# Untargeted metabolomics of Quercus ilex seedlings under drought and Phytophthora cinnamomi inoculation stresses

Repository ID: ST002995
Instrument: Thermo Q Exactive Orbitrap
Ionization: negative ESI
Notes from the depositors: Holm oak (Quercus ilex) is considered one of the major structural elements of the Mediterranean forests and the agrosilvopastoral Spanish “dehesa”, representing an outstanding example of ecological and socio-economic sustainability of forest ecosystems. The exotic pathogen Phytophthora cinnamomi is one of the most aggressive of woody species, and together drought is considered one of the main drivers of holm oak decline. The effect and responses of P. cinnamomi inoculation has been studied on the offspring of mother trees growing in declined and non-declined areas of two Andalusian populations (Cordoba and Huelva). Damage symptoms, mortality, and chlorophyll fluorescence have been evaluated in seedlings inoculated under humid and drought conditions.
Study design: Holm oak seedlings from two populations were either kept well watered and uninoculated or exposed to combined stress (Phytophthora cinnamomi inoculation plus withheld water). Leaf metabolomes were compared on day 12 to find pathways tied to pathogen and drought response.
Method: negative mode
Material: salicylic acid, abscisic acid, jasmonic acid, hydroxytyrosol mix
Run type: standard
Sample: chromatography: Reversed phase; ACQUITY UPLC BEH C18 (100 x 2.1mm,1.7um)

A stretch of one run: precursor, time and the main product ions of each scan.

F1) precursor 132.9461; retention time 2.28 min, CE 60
71.014 4
78.959 88
96.970 100
115.921 3

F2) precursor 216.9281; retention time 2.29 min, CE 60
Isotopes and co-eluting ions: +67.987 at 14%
78.959 100
96.960 7
96.970 43

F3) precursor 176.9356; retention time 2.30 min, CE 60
78.959 100
158.925 9
176.936 7

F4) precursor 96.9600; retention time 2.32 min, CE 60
78.959 100
96.960 3

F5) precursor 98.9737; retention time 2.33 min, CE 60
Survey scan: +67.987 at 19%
78.959 38
80.963 100
81.953 4
98.974 12

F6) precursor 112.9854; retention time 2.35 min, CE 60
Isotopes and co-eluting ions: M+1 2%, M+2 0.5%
68.996 100

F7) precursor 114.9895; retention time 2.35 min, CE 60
68.996 100
78.959 4
97.931 17

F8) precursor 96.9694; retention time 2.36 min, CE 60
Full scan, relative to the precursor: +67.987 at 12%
78.959 100
96.970 9

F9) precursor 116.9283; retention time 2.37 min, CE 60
99.926 85
116.929 100

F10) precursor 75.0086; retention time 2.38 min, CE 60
72.993 6
75.009 100

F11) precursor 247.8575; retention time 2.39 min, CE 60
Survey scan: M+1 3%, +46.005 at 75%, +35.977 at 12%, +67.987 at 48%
68.996 4
78.959 100
185.902 3
191.933 7
247.858 77

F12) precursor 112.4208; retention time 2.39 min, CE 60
68.996 100
